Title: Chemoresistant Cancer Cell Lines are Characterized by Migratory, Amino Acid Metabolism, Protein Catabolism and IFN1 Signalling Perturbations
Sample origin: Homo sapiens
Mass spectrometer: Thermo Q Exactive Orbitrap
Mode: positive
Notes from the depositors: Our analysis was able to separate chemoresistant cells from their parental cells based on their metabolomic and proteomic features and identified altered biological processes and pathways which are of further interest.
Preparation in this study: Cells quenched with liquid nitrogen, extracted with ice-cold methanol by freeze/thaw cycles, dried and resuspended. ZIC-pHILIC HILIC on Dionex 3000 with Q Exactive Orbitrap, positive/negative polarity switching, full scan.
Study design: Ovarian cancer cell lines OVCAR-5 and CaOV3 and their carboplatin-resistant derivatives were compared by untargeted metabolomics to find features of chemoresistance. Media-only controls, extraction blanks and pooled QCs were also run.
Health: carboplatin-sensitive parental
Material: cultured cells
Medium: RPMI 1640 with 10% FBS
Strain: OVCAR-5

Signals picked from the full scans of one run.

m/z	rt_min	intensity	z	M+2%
770.5346	14.86	1.2e6	-	-
739.8413	14.86	1.0e6	-	-
267.0974	14.86	9.7e5	-	-
758.6255	14.86	9.4e5	-	-
767.5753	14.87	1.9e6	-	-
772.5321	14.87	1.5e6	-	-
744.7962	14.87	1.3e6	-	-
737.8433	14.87	1.3e6	-	-
169.0585	14.89	1.4e6	-	-
763.5799	14.89	1.0e6	-	-
261.0113	14.89	7.7e5	-	-
191.0406	14.89	7.5e5	-	-
188.9515	14.89	7.2e5	-	-
148.0359	14.89	5.8e5	-	-
520.9405	14.90	1.1e6	-	-
148.0446	14.90	9.8e5	-	-
333.9179	14.90	8.3e5	-	-
311.9575	14.90	7.9e5	-	-
339.0776	14.90	7.7e5	-	-
619.7161	14.90	7.0e5	-	-
440.9996	14.90	6.5e5	-	-
365.9003	14.90	6.0e5	-	-
136.0638	14.92	3.5e6	-	-
251.9799	14.92	2.7e6	-	-
507.7940	14.92	2.0e6	-	-
391.8764	14.92	1.7e6	-	-
561.7581	14.92	1.4e6	-	-
405.0234	14.92	1.3e6	-	-
776.5260	14.92	8.8e5	-	-
522.9380	14.92	8.0e5	-	-
509.7909	14.92	6.1e5	-	-
638.8543	14.92	6.0e5	-	-
158.0449	14.93	3.5e6	-	-
565.7525	14.93	2.1e6	-	-
318.9699	14.93	1.8e6	1	58
383.0413	14.93	1.7e6	-	-
244.0793	14.93	1.7e6	-	-
361.0592	14.93	1.5e6	-	-
110.0272	14.93	1.4e6	-	-
149.0577	14.93	1.2e6	-	-
623.7108	14.93	1.1e6	-	-
376.9285	14.93	1.0e6	-	-
153.0840	14.93	8.7e5	-	-
567.7491	14.93	8.4e5	-	-
171.0765	14.93	8.2e5	-	-
123.0554	14.93	7.9e5	-	-
778.4464	14.93	7.6e5	-	-
625.7072	14.93	6.7e5	-	-
563.7551	14.95	2.2e6	-	-
621.7136	14.95	1.2e6	-	-
220.0196	14.95	1.1e6	-	-
494.8430	14.95	9.4e5	-	-
279.6864	14.95	8.1e5	-	-
253.9989	14.95	7.4e5	-	-
277.9783	14.95	6.9e5	-	-
580.8969	14.95	6.2e5	-	-
763.6526	14.95	5.9e5	-	-
503.7994	14.96	1.8e6	-	-
462.9820	14.96	1.4e6	-	-
378.9254	14.96	1.1e6	-	-
367.8972	14.96	6.2e5	-	-
250.9861	14.96	5.7e5	-	-
578.8986	14.96	5.6e5	-	-
451.8318	14.96	5.6e5	-	-
260.8148	14.98	1.7e6	-	-
496.8403	14.98	6.1e5	-	-
492.8465	14.98	6.0e5	-	-
310.1135	14.98	5.7e5	-	-
779.4825	14.99	1.2e6	-	-
774.5294	15.02	1.4e6	-	-
777.4867	15.02	1.3e6	-	-
160.1334	15.02	7.7e5	-	-
786.4345	15.02	6.5e5	-	-
428.6996	15.04	3.2e6	-	-
376.7321	15.04	2.6e6	-	-
494.6468	15.04	1.2e6	-	-
780.4450	15.04	1.1e6	-	-
775.4889	15.04	1.1e6	-	-
773.4921	15.04	5.8e5	-	-
486.6585	15.05	1.4e6	-	-
436.6879	15.05	1.2e6	-	-
784.4383	15.05	1.1e6	-	-
216.9850	15.05	1.0e6	-	-
173.0211	15.05	1.0e6	-	-
178.0864	15.05	9.5e5	-	-
768.5367	15.05	7.8e5	-	-
572.6378	15.05	7.2e5	-	-
176.1032	15.05	6.7e5	-	-
318.7734	15.07	2.8e6	-	-
121.9746	15.07	2.2e6	-	-
606.5696	15.07	1.2e6	-	-
179.9332	15.07	1.2e6	-	-
604.5730	15.07	9.6e5	-	-
492.6498	15.09	2.5e6	-	-
548.6117	15.09	2.2e6	-	-
546.6147	15.09	1.7e6	-	-
195.0031	15.09	1.1e6	-	-
552.6056	15.09	8.3e5	-	-
470.6896	15.09	7.5e5	-	-
782.4416	15.10	1.3e6	-	-
574.6345	15.10	8.5e5	-	-
416.7247	15.10	7.8e5	-	-
378.7290	15.10	7.6e5	-	-
664.5282	15.10	5.6e5	-	-
434.6908	15.12	3.2e6	-	-
550.6090	15.12	1.6e6	-	-
516.6751	15.12	9.6e5	-	-
632.5930	15.12	7.6e5	-	-
358.7658	15.12	5.9e5	-	-
412.7305	15.13	1.8e6	-	-
414.7275	15.13	1.5e6	-	-
456.7206	15.13	1.4e6	-	-
608.5669	15.13	1.2e6	-	-
542.7002	15.13	1.0e6	-	-
600.6580	15.13	9.6e5	-	-
538.7055	15.13	7.6e5	-	-
352.7749	15.15	1.7e6	-	-
400.7584	15.15	1.2e6	-	-
514.6796	15.15	1.0e6	-	-
716.5740	15.15	5.6e5	-	-
237.9965	15.16	2.0e6	-	-
652.0529	15.16	1.7e6	-	-
335.9475	15.16	1.4e6	-	-
472.6869	15.16	8.5e5	-	-
256.0071	15.16	8.3e5	-	-
476.7061	15.16	7.7e5	-	-
610.5633	15.16	6.6e5	-	-
216.0146	15.18	2.3e6	-	-
630.0708	15.18	1.3e6	-	-
313.9658	15.18	1.0e6	-	-
598.6609	15.18	9.7e5	-	-
259.9783	15.18	5.8e5	-	-
354.7719	15.19	2.7e6	-	-
244.2020	15.19	1.3e6	-	-
454.7234	15.19	7.8e5	-	-
337.9447	15.19	5.6e5	-	-
410.7335	15.21	9.7e5	-	-
300.8076	15.21	6.8e5	-	-
658.6166	15.21	6.5e5	-	-
800.5563	15.21	5.7e5	-	-
227.1140	15.22	2.1e6	-	-
338.8060	15.22	1.4e6	-	-
674.0341	15.22	1.0e6	-	-
458.7150	15.22	1.0e6	-	-
259.9463	15.22	6.7e5	-	-
398.3251	15.22	6.4e5	-	-
742.5985	15.22	6.0e5	-	-
257.9493	15.24	2.1e6	-	-
199.9908	15.24	1.7e6	-	-
373.8665	15.24	6.5e5	-	-
128.9405	15.24	6.5e5	-	-
298.8103	15.25	2.8e6	-	-
235.9676	15.25	1.4e6	-	-
624.6853	15.25	1.2e6	-	-
480.6997	15.25	1.2e6	-	-
315.9077	15.25	8.7e5	-	-
292.9421	15.25	8.2e5	-	-
317.9050	15.25	5.9e5	-	-
114.0915	15.25	5.8e5	-	-
433.8225	15.25	5.7e5	-	-
596.6638	15.25	5.6e5	-	-
134.0449	15.27	3.5e6	-	-
178.0089	15.27	2.6e6	-	-
249.0540	15.27	1.9e6	-	-
182.8932	15.27	1.4e6	-	-
271.0360	15.27	7.7e5	-	-
340.8029	15.28	1.8e6	-	-
234.9834	15.28	1.3e6	-	-
824.5834	15.28	6.5e5	-	-
135.0031	15.28	6.5e5	-	-
116.0344	15.28	5.8e5	-	-
239.9834	15.28	5.7e5	-	-
285.2412	15.30	2.6e6	2	-
216.0633	15.30	2.5e6	-	-
238.0453	15.30	1.5e6	-	-
245.1131	15.30	8.8e5	-	-
260.0271	15.30	8.7e5	-	-
104.1072	15.30	8.6e5	-	-
240.8517	15.31	2.9e6	-	-
102.1279	15.31	8.0e5	-	-
362.7849	15.34	3.5e6	-	-
422.7414	15.34	1.9e6	-	-
248.8648	15.34	1.3e6	-	-
396.7647	15.34	1.2e6	-	-
128.9427	15.34	9.7e5	-	-
656.6199	15.34	7.3e5	-	-
602.6553	15.34	6.0e5	-	-
360.7879	15.36	2.8e6	-	-
468.7491	15.36	1.3e6	-	-
484.7414	15.36	1.1e6	-	-
936.5871	15.36	8.3e5	-	-
826.5810	15.36	6.7e5	-	-
536.6620	15.36	6.5e5	-	-
424.7385	15.36	5.6e5	-	-
402.7776	15.37	1.8e6	-	-
506.7724	15.37	1.7e6	-	-
482.7447	15.37	1.7e6	-	-
280.8475	15.37	1.6e6	-	-
282.8445	15.37	1.5e6	-	-
478.7027	15.37	1.4e6	-	-
900.6581	15.37	9.3e5	-	-
470.7457	15.37	8.5e5	-	-
620.7712	15.37	8.0e5	-	-
934.5912	15.37	7.3e5	-	-
684.6404	15.37	7.2e5	-	-
910.5628	15.37	6.1e5	-	-
462.7339	15.37	5.9e5	-	-
366.8266	15.39	2.1e6	-	-
364.7820	15.39	2.1e6	-	-
446.7676	15.39	2.1e6	-	-
422.7878	15.39	1.8e6	-	-
444.7703	15.39	1.5e6	-	-
530.7501	15.39	1.4e6	-	-
504.7265	15.39	1.3e6	-	-
568.7250	15.39	1.1e6	-	-
588.7081	15.39	1.1e6	-	-
412.7892	15.39	9.0e5	-	-
526.7083	15.39	8.8e5	-	-
792.6490	15.39	8.6e5	-	-
852.6046	15.39	8.5e5	-	-
646.6670	15.39	7.0e5	-	-
962.6085	15.39	7.0e5	-	-
538.6597	15.39	5.9e5	-	-
420.7439	15.40	2.7e6	-	-
364.8297	15.40	2.2e6	-	-
398.7617	15.40	1.9e6	-	-
356.7689	15.40	1.7e6	-	-
418.7466	15.40	1.6e6	-	-
400.7808	15.40	1.3e6	-	-
540.7031	15.40	1.3e6	-	-
876.6324	15.40	1.3e6	-	-
426.7828	15.40	1.2e6	-	-
626.6830	15.40	1.1e6	-	-
466.7525	15.40	1.1e6	-	-
794.6462	15.40	9.4e5	-	-
682.6440	15.40	7.2e5	-	-
502.7295	15.40	7.2e5	-	-
874.6330	15.40	7.1e5	-	-
622.6876	15.40	6.7e5	-	-
90.0915	15.40	6.6e5	-	-
620.6424	15.40	6.4e5	-	-
884.5381	15.40	5.7e5	-	-
790.6518	15.40	5.5e5	-	-
306.8234	15.42	2.7e6	-	-
508.7701	15.42	2.1e6	-	-
566.7275	15.42	1.7e6	-	-
590.7528	15.42	1.7e6	-	-
650.7088	15.42	1.6e6	-	-
222.8889	15.42	1.4e6	-	-
902.6556	15.42	1.3e6	-	-
594.7477	15.42	1.2e6	-	-
960.6129	15.42	1.1e6	-	-
648.7115	15.42	1.1e6	-	-
164.9303	15.42	1.1e6	-	-
564.7291	15.42	1.1e6	-	-
342.8003	15.42	1.1e6	-	-
460.7392	15.42	1.0e6	-	-
904.6526	15.42	9.7e5	-	-
850.6065	15.42	7.7e5	-	-
710.6644	15.42	7.2e5	-	-
768.6203	15.42	6.9e5	-	-
586.7118	15.42	6.1e5	-	-
450.8098	15.43	2.8e6	-	-
388.8088	15.43	2.3e6	-	-
616.7762	15.43	2.2e6	-	-
674.7350	15.43	1.4e6	-	-
734.6917	15.43	1.2e6	-	-
480.7474	15.43	1.1e6	-	-
404.7746	15.43	1.0e6	-	-
612.7341	15.43	1.0e6	-	-
452.8075	15.43	9.2e5	-	-
390.8049	15.43	9.2e5	-	-
708.6680	15.43	9.2e5	-	-
736.6889	15.43	8.8e5	-	-
224.8859	15.43	8.6e5	-	-
672.6912	15.43	8.4e5	-	-
250.9096	15.43	8.4e5	-	-
816.6760	15.43	8.1e5	-	-
368.8238	15.43	8.0e5	-	-
448.7619	15.43	7.7e5	-	-
506.7239	15.43	7.0e5	-	-
448.8127	15.45	2.8e6	-	-
342.8219	15.45	2.5e6	-	-
386.8116	15.45	2.4e6	-	-
424.7854	15.45	2.4e6	-	-
592.7502	15.45	2.3e6	-	-
614.7326	15.45	1.3e6	-	-
818.6730	15.45	1.2e6	-	-
652.7058	15.45	1.1e6	-	-
510.7669	15.45	1.1e6	-	-
698.7136	15.45	1.0e6	-	-
346.8160	15.45	9.6e5	-	-
732.6955	15.45	8.8e5	-	-
532.7481	15.45	8.7e5	-	-
285.9032	15.45	8.3e5	-	-
878.6277	15.45	8.0e5	-	-
820.6698	15.45	7.9e5	-	-
562.6845	15.45	7.7e5	-	-
287.9002	15.45	7.0e5	-	-
590.7058	15.45	6.2e5	-	-
474.7883	15.45	6.2e5	-	-
674.6856	15.45	5.7e5	-	-
229.9414	15.45	5.6e5	-	-
344.8186	15.47	2.8e6	-	-
306.8711	15.47	2.4e6	-	-
470.7937	15.47	2.2e6	-	-
118.1228	15.47	1.6e6	-	-
676.7326	15.47	1.6e6	-	-
844.6966	15.47	1.4e6	-	-
700.7608	15.47	1.3e6	-	-
528.7531	15.47	1.3e6	-	-
227.9452	15.47	1.2e6	-	-
758.7200	15.47	1.1e6	-	-
986.6385	15.47	1.0e6	-	-
926.6835	15.47	9.9e5	-	-
678.7292	15.47	9.5e5	-	-
288.8571	15.47	9.4e5	-	-
762.7108	15.47	8.3e5	-	-
516.7552	15.47	8.3e5	-	-
494.7730	15.47	7.5e5	-	-
165.0881	15.47	7.4e5	-	-
696.7169	15.47	7.3e5	-	-
536.7893	15.47	7.3e5	-	-
704.7540	15.47	7.0e5	-	-
173.0787	15.47	6.3e5	-	-
984.6377	15.47	6.0e5	-	-
616.7282	15.47	5.8e5	-	-
476.8332	15.48	3.4e6	-	-
408.7936	15.48	3.2e6	-	-
412.8351	15.48	3.2e6	-	-
410.7904	15.48	3.1e6	-	-
148.0040	15.48	2.9e6	-	-
399.1443	15.48	2.7e6	-	-
534.7921	15.48	2.4e6	-	-
532.7949	15.48	2.4e6	-	-
618.7734	15.48	2.3e6	-	-
472.7913	15.48	2.2e6	-	-
308.8680	15.48	1.8e6	-	-
640.7559	15.48	1.7e6	-	-
760.7143	15.48	1.7e6	-	-
556.7757	15.48	1.7e6	-	-
702.7558	15.48	1.6e6	-	-
928.6789	15.48	1.6e6	-	-
110.0715	15.48	1.3e6	-	-
842.7023	15.48	1.2e6	-	-
450.7828	15.48	1.0e6	-	-
722.7417	15.48	1.0e6	-	-
1010.6591	15.48	9.9e5	-	-
846.6941	15.48	8.8e5	-	-
988.6315	15.48	7.3e5	-	-
788.7340	15.48	7.2e5	-	-
930.6757	15.48	6.7e5	-	-
1070.6174	15.48	6.1e5	-	-
1014.6564	15.48	6.1e5	-	-
475.8283	15.48	5.5e5	-	-
390.8276	15.50	3.4e6	-	-
558.8178	15.50	3.1e6	-	-
496.8197	15.50	3.0e6	-	-
390.8535	15.50	2.8e6	-	-
456.7991	15.50	2.5e6	-	-
644.7974	15.50	2.5e6	-	-
392.8247	15.50	2.5e6	-	-
414.8324	15.50	2.3e6	-	-
498.8170	15.50	2.2e6	-	-
560.8154	15.50	1.9e6	-	-
786.7383	15.50	1.9e6	-	-
392.8508	15.50	1.8e6	-	-
434.8174	15.50	1.7e6	-	-
784.7439	15.50	1.7e6	-	-
458.7958	15.50	1.7e6	-	-
952.7077	15.50	1.6e6	-	-
436.8146	15.50	1.5e6	-	-
870.7200	15.50	1.5e6	-	-
954.7028	15.50	1.5e6	-	-
554.7778	15.50	1.5e6	-	-
638.7587	15.50	1.3e6	-	-
868.7246	15.50	1.3e6	-	-
212.0331	15.50	1.1e6	-	-
448.7863	15.50	1.0e6	-	-
1012.6621	15.50	9.9e5	-	-
724.7386	15.50	9.7e5	-	-
514.7580	15.50	9.4e5	-	-
808.7212	15.50	8.2e5	-	-
604.7813	15.50	8.0e5	-	-
354.8295	15.50	7.9e5	-	-
267.9369	15.50	7.7e5	-	-
478.8313	15.50	7.3e5	-	-
806.7216	15.50	7.2e5	-	-
332.8483	15.50	6.8e5	-	-
1202.6111	15.50	6.3e5	-	-
492.7762	15.50	6.3e5	-	-
782.6961	15.50	6.1e5	-	-
558.7720	15.50	5.8e5	-	-
272.8914	15.51	3.3e6	-	-
810.7666	15.51	3.0e6	-	-
664.7825	15.51	3.0e6	-	-
248.9126	15.51	2.7e6	-	-
580.7996	15.51	2.3e6	-	-
726.7846	15.51	2.1e6	-	-
582.7974	15.51	1.8e6	-	-
